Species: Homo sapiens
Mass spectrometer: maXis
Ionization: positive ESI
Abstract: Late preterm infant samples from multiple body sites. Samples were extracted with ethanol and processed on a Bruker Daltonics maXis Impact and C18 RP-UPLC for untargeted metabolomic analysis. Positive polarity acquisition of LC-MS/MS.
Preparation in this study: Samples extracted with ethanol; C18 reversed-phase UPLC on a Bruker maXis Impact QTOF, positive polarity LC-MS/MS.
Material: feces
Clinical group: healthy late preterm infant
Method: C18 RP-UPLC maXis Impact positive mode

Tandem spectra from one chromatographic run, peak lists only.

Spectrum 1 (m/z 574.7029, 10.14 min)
m/z	rel. int.
264.2686	1.00
571.3874	0.62
337.1067	0.43
174.0723	0.41
236.2346	0.40
365.1386	0.40
563.3755	0.28
249.0628	0.28
571.7227	0.26
265.2707	0.24
203.0935	0.22
247.0468	0.21
261.1105	0.19
232.1098	0.18

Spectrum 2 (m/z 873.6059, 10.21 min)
m/z	rel. int.
873.6048	1.00
563.3765	0.10
447.2937	0.09
389.2498	0.08
117.0908	0.08
621.4189	0.08
505.3345	0.07
186.1239	0.07
679.4578	0.07
175.1323	0.06
795.5438	0.05
157.1043	0.05
737.5010	0.05
157.1208	0.05

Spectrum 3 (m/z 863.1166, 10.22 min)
m/z	rel. int.
117.0907	1.00
175.1323	0.85
447.2932	0.66
115.0752	0.52
233.1739	0.50
621.4186	0.49
389.2517	0.49
157.1215	0.49
505.3345	0.48
679.4617	0.43
563.3771	0.39
737.5007	0.37
99.0805	0.29
795.5435	0.26

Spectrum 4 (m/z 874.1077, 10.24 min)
m/z	rel. int.
874.1068	1.00
872.5987	0.12
447.2937	0.08
563.3769	0.08
621.4178	0.07
679.4617	0.07
505.3348	0.07
737.5038	0.07
389.2508	0.05
175.1319	0.05
117.0903	0.05
795.5463	0.05
186.1241	0.05
157.1024	0.04

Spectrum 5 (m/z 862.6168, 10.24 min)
m/z	rel. int.
117.0905	1.00
175.1324	0.92
447.2928	0.62
505.3342	0.60
563.3747	0.59
679.4594	0.58
389.2514	0.53
233.1741	0.52
157.1210	0.50
737.5012	0.49
621.4198	0.47
115.0751	0.42
186.1236	0.42
99.0800	0.34

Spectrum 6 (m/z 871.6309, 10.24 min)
m/z	rel. int.
117.0905	1.00
175.1327	0.98
505.3354	0.95
563.3770	0.94
447.2923	0.94
621.4186	0.94
679.4610	0.86
737.5027	0.73
389.2502	0.73
233.1742	0.67
795.5419	0.66
186.1236	0.55
157.1211	0.54
157.1041	0.50

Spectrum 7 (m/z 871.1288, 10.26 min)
m/z	rel. int.
117.0908	1.00
175.1324	0.80
679.4609	0.75
505.3341	0.74
563.3769	0.73
621.4187	0.70
447.2938	0.67
737.5027	0.60
389.2515	0.51
157.1214	0.50
186.1239	0.50
233.1757	0.48
795.5467	0.46
157.1043	0.39

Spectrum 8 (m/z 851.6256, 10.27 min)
m/z	rel. int.
117.0907	1.00
175.1328	0.90
108.0858	0.85
233.1744	0.47
115.0752	0.44
157.1228	0.44
137.1066	0.39
87.0448	0.30
99.0804	0.30
166.1277	0.24
291.2161	0.18
367.2713	0.10
101.0969	0.10
309.2271	0.10

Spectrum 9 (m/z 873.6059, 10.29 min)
m/z	rel. int.
873.6061	1.00
447.2928	0.09
563.3782	0.08
621.4181	0.08
679.4617	0.08
737.5034	0.07
505.3354	0.07
117.0907	0.07
175.1328	0.06
389.2515	0.06
795.5449	0.05
186.1241	0.04
157.1035	0.04
157.1212	0.04

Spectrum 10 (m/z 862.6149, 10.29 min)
m/z	rel. int.
117.0907	1.00
175.1323	0.91
447.2928	0.60
505.3339	0.56
621.4189	0.52
563.3759	0.50
679.4609	0.49
389.2502	0.49
737.5019	0.45
233.1743	0.44
157.1219	0.42
115.0752	0.40
795.5460	0.33
859.0812	0.32

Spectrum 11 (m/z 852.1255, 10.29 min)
m/z	rel. int.
175.1324	1.00
117.0906	0.98
108.0857	0.79
233.1743	0.49
157.1226	0.47
115.0750	0.44
137.1063	0.44
87.0442	0.39
99.0803	0.35
166.1275	0.20
291.2160	0.15
367.2702	0.11
425.3115	0.10
159.1378	0.09

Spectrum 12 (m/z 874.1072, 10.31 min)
m/z	rel. int.
874.1075	1.00
447.2925	0.09
563.3766	0.09
621.4172	0.08
505.3350	0.08
679.4589	0.08
872.5981	0.08
389.2515	0.07
117.0907	0.07
737.5024	0.07
795.5451	0.06
175.1323	0.05
186.1238	0.05
622.4224	0.03

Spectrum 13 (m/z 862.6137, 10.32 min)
m/z	rel. int.
117.0905	1.00
175.1324	0.75
447.2935	0.63
505.3338	0.52
563.3762	0.49
621.4189	0.48
389.2508	0.45
859.0839	0.44
679.4603	0.42
233.1747	0.40
737.5028	0.40
115.0753	0.39
157.1217	0.37
186.1241	0.36

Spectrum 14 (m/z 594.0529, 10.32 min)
m/z	rel. int.
590.7352	1.00
591.0698	0.57
249.0630	0.44
174.0729	0.42
590.3969	0.42
563.3784	0.40
307.1031	0.36
203.0927	0.36
232.1141	0.30
505.3350	0.29
247.0468	0.29
365.1446	0.25
591.4057	0.24
264.2670	0.22

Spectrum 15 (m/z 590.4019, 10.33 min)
m/z	rel. int.
590.4017	1.00
174.0715	0.16
203.0927	0.13
249.0629	0.12
232.1130	0.12
175.0706	0.09
389.2495	0.09
505.3372	0.09
247.0482	0.08
563.3782	0.08
155.0784	0.08
447.2947	0.07
365.1494	0.06
423.1892	0.06

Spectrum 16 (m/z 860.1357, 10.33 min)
m/z	rel. int.
117.0906	1.00
858.5809	0.87
175.1323	0.81
447.2923	0.70
679.4614	0.63
621.4179	0.59
389.2515	0.57
563.3767	0.52
505.3347	0.51
157.1214	0.51
737.5047	0.46
233.1744	0.46
115.0750	0.41
795.5459	0.34

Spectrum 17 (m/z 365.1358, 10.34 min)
m/z	rel. int.
365.1354	1.00
243.1005	0.07

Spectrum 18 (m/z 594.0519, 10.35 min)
m/z	rel. int.
590.7358	1.00
174.0723	0.75
591.0692	0.70
590.4006	0.37
203.0923	0.37
249.0611	0.34
505.3355	0.33
307.1041	0.26
247.0474	0.26
591.4044	0.26
365.1442	0.24
423.1916	0.24
264.2684	0.24
563.3728	0.22

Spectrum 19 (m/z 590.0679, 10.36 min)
m/z	rel. int.
590.0676	1.00
174.0710	0.15
249.0615	0.14
203.0928	0.10
232.1145	0.10
505.3355	0.09
175.0703	0.09
155.0788	0.09
563.3746	0.08
99.0812	0.08
481.2291	0.08
307.1069	0.08
261.1357	0.08
117.0908	0.07

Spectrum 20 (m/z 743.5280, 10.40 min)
m/z	rel. int.
117.0918	1.00
737.5032	0.73
175.1323	0.70
505.3358	0.60
679.4584	0.56
438.2876	0.56
447.2939	0.55
409.2664	0.52
621.4189	0.52
389.2519	0.49
99.0813	0.48
467.3109	0.47
380.2462	0.46
525.3526	0.41

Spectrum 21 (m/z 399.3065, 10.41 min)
m/z	rel. int.
399.3063	1.00
396.4199	0.28
397.4224	0.16
95.0850	0.09
188.0220	0.07
109.1033	0.06
115.9634	0.05

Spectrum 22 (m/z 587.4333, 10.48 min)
m/z	rel. int.
117.0899	1.00
87.0436	0.61
175.1331	0.58
115.0754	0.39
157.1221	0.32
99.0798	0.31
108.0861	0.17
233.1736	0.15
176.1399	0.13
101.0592	0.09
177.1277	0.09
587.4303	0.08
137.1057	0.08
158.1248	0.08

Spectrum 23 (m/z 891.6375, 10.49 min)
m/z	rel. int.
117.0907	1.00
175.1324	0.73
233.1749	0.50
505.3339	0.49
157.1223	0.47
447.2926	0.46
389.2509	0.44
679.4603	0.41
621.4201	0.40
563.3780	0.38
115.0747	0.37
99.0798	0.36
795.5480	0.35
737.5027	0.35

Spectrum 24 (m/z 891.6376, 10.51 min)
m/z	rel. int.
117.0905	1.00
175.1320	0.95
233.1744	0.59
447.2940	0.54
505.3351	0.51
157.1208	0.47
563.3774	0.47
115.0748	0.46
737.5026	0.46
679.4592	0.45
621.4167	0.43
389.2507	0.42
99.0805	0.41
186.1247	0.35

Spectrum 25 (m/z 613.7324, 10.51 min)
m/z	rel. int.
174.0717	1.00
249.0624	0.98
203.0922	0.92
610.4175	0.82
232.1142	0.74
563.3766	0.62
175.0709	0.58
247.0469	0.55
539.2752	0.51
307.1029	0.50
447.2923	0.49
365.1474	0.46
209.0309	0.45
505.3351	0.42

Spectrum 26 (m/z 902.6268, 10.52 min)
m/z	rel. int.
902.6266	1.00
621.4207	0.09
447.2923	0.08
679.4587	0.08
563.3771	0.08
505.3360	0.08
737.5020	0.08
117.0904	0.07
389.2524	0.06
795.5446	0.06
175.1317	0.06
186.1232	0.05
853.5880	0.05
157.1036	0.04

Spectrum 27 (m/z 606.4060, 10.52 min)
m/z	rel. int.
174.0732	1.00
203.0918	0.94
232.1128	0.67
261.1335	0.60
447.2912	0.58
249.0631	0.57
323.2546	0.51
233.1099	0.49
175.0707	0.47
389.2508	0.46
204.0915	0.45
155.0785	0.45
505.3332	0.41
409.2682	0.40

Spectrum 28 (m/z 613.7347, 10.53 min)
m/z	rel. int.
174.0723	1.00
249.0612	0.95
610.4177	0.77
232.1127	0.69
365.1434	0.69
203.0935	0.67
610.7488	0.65
247.0476	0.61
505.3361	0.57
447.2915	0.54
209.0307	0.54
563.3749	0.52
307.1024	0.51
261.1354	0.46

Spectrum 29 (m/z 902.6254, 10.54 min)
m/z	rel. int.
902.6270	1.00
621.4191	0.09
679.4635	0.08
505.3347	0.08
447.2932	0.08
563.3766	0.08
117.0910	0.07
737.5002	0.07
175.1324	0.06
795.5439	0.06
186.1249	0.06
389.2511	0.05
99.0807	0.05
157.1034	0.05

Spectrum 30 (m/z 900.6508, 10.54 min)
m/z	rel. int.
117.0903	1.00
175.1327	0.92
447.2924	0.80
679.4592	0.78
621.4194	0.77
505.3356	0.71
737.5049	0.70
563.3769	0.66
795.5434	0.59
233.1753	0.55
389.2508	0.54
186.1243	0.54
157.1211	0.50
157.1045	0.45

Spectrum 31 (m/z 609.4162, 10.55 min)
m/z	rel. int.
609.4140	1.00
174.0722	0.16
203.0931	0.16
232.1137	0.13
249.0615	0.13
447.2916	0.12
606.5162	0.10
563.3751	0.10
505.3362	0.09
389.2494	0.09
261.1327	0.07
409.2664	0.07
247.0459	0.07
607.5205	0.07

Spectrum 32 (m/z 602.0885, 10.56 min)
m/z	rel. int.
447.2927	1.00
389.2511	0.73
409.2706	0.67
505.3351	0.62
438.2895	0.60
117.0910	0.49
175.1321	0.46
380.2453	0.45
467.3100	0.37
563.3751	0.36
203.0931	0.34
331.2087	0.33
174.0728	0.32
525.3532	0.31

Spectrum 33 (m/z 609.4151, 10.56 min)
m/z	rel. int.
609.4148	1.00
174.0721	0.16
203.0932	0.11
232.1133	0.11
505.3370	0.09
155.0788	0.08
563.3768	0.08
606.5139	0.07
597.3158	0.07
389.2515	0.07
607.5274	0.07
447.2946	0.07
261.1341	0.07
175.0705	0.07

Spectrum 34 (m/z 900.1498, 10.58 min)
m/z	rel. int.
117.0911	1.00
621.4194	0.90
679.4637	0.89
175.1322	0.87
505.3361	0.78
563.3776	0.76
447.2924	0.75
737.5013	0.66
389.2510	0.59
157.1219	0.57
233.1734	0.48
853.5867	0.46
795.5435	0.43
186.1241	0.42

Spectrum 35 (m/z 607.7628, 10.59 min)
m/z	rel. int.
278.2839	1.00
174.0722	0.82
605.5125	0.74
232.1136	0.73
203.0901	0.66
117.0902	0.62
447.2926	0.51
505.3358	0.49
389.2534	0.44
261.1355	0.44
175.1321	0.38
563.3814	0.35
264.2687	0.34
204.0890	0.32

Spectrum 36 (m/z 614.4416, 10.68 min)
m/z	rel. int.
108.0856	1.00
175.1326	0.92
117.0909	0.80
87.0439	0.59
157.1209	0.54
115.0753	0.47
233.1729	0.43
447.2920	0.41
99.0804	0.40
505.3364	0.39
137.1065	0.36
563.3764	0.36
389.2505	0.35
166.1276	0.22

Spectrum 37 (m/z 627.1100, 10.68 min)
m/z	rel. int.
174.0715	1.00
203.0929	0.93
317.1709	0.84
447.2941	0.70
232.1140	0.65
621.4195	0.57
389.2506	0.54
563.3755	0.54
117.0907	0.51
249.0607	0.47
175.1329	0.46
505.3340	0.46
624.0285	0.46
409.2699	0.45

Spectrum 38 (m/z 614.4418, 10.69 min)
m/z	rel. int.
117.0910	1.00
108.0862	0.78
175.1327	0.60
505.3338	0.49
137.1057	0.49
115.0752	0.47
87.0438	0.46
447.2923	0.45
99.0810	0.38
157.1219	0.35
233.1732	0.35
389.2536	0.32
563.3737	0.29
166.1276	0.21

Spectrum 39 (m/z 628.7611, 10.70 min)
m/z	rel. int.
628.7609	1.00
447.2930	0.11
174.0712	0.10
505.3350	0.10
203.0931	0.10
563.3756	0.09
621.4183	0.09
389.2493	0.09
249.0625	0.08
232.1139	0.08
117.0903	0.07
261.1360	0.06
467.3092	0.05
496.3309	0.05

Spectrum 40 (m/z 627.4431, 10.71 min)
m/z	rel. int.
447.2924	1.00
203.0927	0.93
232.1135	0.82
174.0708	0.82
563.3754	0.80
409.2661	0.80
117.0899	0.78
621.4193	0.69
389.2503	0.66
438.2883	0.60
261.1329	0.59
155.0774	0.53
505.3333	0.50
249.0608	0.49

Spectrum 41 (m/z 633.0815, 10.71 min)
m/z	rel. int.
629.7633	1.00
629.4288	0.60
174.0720	0.56
232.1143	0.49
203.0921	0.46
630.0983	0.44
621.4191	0.41
563.3771	0.40
249.0607	0.37
261.1353	0.33
505.3353	0.31
447.2914	0.30
365.1440	0.29
307.1037	0.29

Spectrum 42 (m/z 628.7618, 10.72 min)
m/z	rel. int.
628.7623	1.00
174.0714	0.13
447.2937	0.11
621.4215	0.11
203.0920	0.10
563.3772	0.09
232.1127	0.08
505.3354	0.08
389.2509	0.07
249.0646	0.07
261.1347	0.07
155.0778	0.06
438.2884	0.06
117.0907	0.06

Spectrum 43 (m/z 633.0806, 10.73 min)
m/z	rel. int.
629.7653	1.00
629.4304	0.99
203.0935	0.55
174.0711	0.55
232.1135	0.54
630.1011	0.51
249.0617	0.45
621.4213	0.44
563.3766	0.41
505.3374	0.40
209.0300	0.39
365.1457	0.37
307.1038	0.36
447.2946	0.28

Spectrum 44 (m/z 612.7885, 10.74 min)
m/z	rel. int.
108.0859	1.00
117.0912	0.88
175.1326	0.88
157.1215	0.71
447.2946	0.63
87.0439	0.62
137.1074	0.46
233.1748	0.45
505.3356	0.43
389.2503	0.41
563.3812	0.40
99.0809	0.38
115.0748	0.33
166.1258	0.28

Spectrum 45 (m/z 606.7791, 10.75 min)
m/z	rel. int.
117.0909	1.00
175.1319	0.59
87.0435	0.43
115.0747	0.42
99.0806	0.37
264.2681	0.36
278.2840	0.33
157.1215	0.32
108.0861	0.21
266.2833	0.18
97.0650	0.16
79.0649	0.13
233.1742	0.12
137.1071	0.11

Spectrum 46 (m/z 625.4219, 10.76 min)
m/z	rel. int.
622.0293	1.00
623.0313	0.26
540.0062	0.11
447.2920	0.11
389.2505	0.10
232.1141	0.08
505.3325	0.08
438.2902	0.07
621.4197	0.07
203.0931	0.07
174.0713	0.07
563.3771	0.06
117.0907	0.06
409.2677	0.06

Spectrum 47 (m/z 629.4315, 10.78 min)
m/z	rel. int.
629.4308	1.00
447.2918	0.18
621.4194	0.18
563.3779	0.18
389.2512	0.16
505.3361	0.14
174.0714	0.14
203.0921	0.12
249.0602	0.12
209.0296	0.09
261.1344	0.09
232.1128	0.09
438.2871	0.09
307.1020	0.08

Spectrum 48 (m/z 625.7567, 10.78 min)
m/z	rel. int.
623.0334	1.00
622.0294	0.87
447.2928	0.39
621.4193	0.29
232.1143	0.28
389.2512	0.28
505.3355	0.28
174.0715	0.27
117.0903	0.26
563.3777	0.26
409.2684	0.24
467.3102	0.23
203.0935	0.22
380.2474	0.21

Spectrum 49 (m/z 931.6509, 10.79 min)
m/z	rel. int.
931.6481	1.00
679.4614	0.11
621.4196	0.10
563.3776	0.10
505.3365	0.08
795.5429	0.08
175.1323	0.08
186.1240	0.08
737.5043	0.07
117.0908	0.07
389.2506	0.07
447.2922	0.06
853.5899	0.06
99.0800	0.06

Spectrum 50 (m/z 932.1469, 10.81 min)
m/z	rel. int.
932.1516	1.00
621.4211	0.12
505.3360	0.10
737.5030	0.09
447.2943	0.08
175.1321	0.08
679.4604	0.07
563.3792	0.07
117.0898	0.06
186.1240	0.06
795.5445	0.06
853.5891	0.05
233.1733	0.05
389.2534	0.05

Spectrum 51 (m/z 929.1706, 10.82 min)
m/z	rel. int.
117.0909	1.00
563.3761	0.79
175.1324	0.78
621.4157	0.77
447.2924	0.73
505.3347	0.70
737.5020	0.69
186.1226	0.66
795.5485	0.62
389.2509	0.61
679.4624	0.60
157.1227	0.54
157.1017	0.50
233.1756	0.49

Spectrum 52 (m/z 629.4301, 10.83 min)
m/z	rel. int.
629.4311	1.00
447.2924	0.24
621.4149	0.17
563.3766	0.17
203.0918	0.15
266.2844	0.15
389.2503	0.14
505.3364	0.13
174.0720	0.13
117.0904	0.13
409.2668	0.11
232.1143	0.11
249.0633	0.11
380.2485	0.08

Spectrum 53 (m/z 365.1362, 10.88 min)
m/z	rel. int.
365.1360	1.00
243.0981	0.11

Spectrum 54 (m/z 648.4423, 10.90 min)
m/z	rel. int.
648.4435	1.00
337.1052	0.27
447.2932	0.10
563.3768	0.10
389.2482	0.10
621.4182	0.09
174.0727	0.09
438.2924	0.08
630.6171	0.08
117.0909	0.08
505.3382	0.08
203.0938	0.08
409.2653	0.06
249.0648	0.06

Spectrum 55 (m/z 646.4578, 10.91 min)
m/z	rel. int.
447.2920	1.00
117.0914	0.94
337.1053	0.85
621.4142	0.84
438.2914	0.82
563.3783	0.80
389.2503	0.76
505.3342	0.76
409.2687	0.67
175.1315	0.66
232.1140	0.66
467.3099	0.59
380.2440	0.58
203.0922	0.51

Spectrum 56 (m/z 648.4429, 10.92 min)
m/z	rel. int.
648.4443	1.00
337.1043	0.18
447.2922	0.11
389.2513	0.10
563.3764	0.09
174.0718	0.08
621.4205	0.08
505.3336	0.08
203.0941	0.06
438.2877	0.05
117.0909	0.05
496.3299	0.05
232.1130	0.05
313.1996	0.05

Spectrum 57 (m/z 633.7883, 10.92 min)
m/z	rel. int.
250.2523	1.00
264.2686	0.62
117.0903	0.37
108.0860	0.27
251.2570	0.23
175.1332	0.22
268.2635	0.21
447.2937	0.19
87.0447	0.16
282.2818	0.15
137.1066	0.14
157.1224	0.14
233.1748	0.14
265.2715	0.14

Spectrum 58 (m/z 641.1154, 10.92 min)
m/z	rel. int.
447.2929	1.00
505.3341	0.77
117.0906	0.62
409.2665	0.58
389.2514	0.56
438.2888	0.52
563.3758	0.52
175.1323	0.50
467.3098	0.49
496.3307	0.46
621.4199	0.40
380.2448	0.37
157.1213	0.32
371.2404	0.31

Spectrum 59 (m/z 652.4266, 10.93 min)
m/z	rel. int.
337.1043	1.00
648.7773	0.91
649.1108	0.81
649.4506	0.45
203.0920	0.23
174.0723	0.22
563.3734	0.21
338.1087	0.21
307.1010	0.20
621.4206	0.17
232.1117	0.16
249.0637	0.16
648.4462	0.15
247.0459	0.14

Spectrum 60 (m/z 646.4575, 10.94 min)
m/z	rel. int.
447.2914	1.00
621.4151	0.79
505.3333	0.77
389.2500	0.75
467.3123	0.62
117.0901	0.60
563.3749	0.59
175.1318	0.52
380.2451	0.51
438.2863	0.50
174.0708	0.45
232.1133	0.44
203.0928	0.42
409.2681	0.42
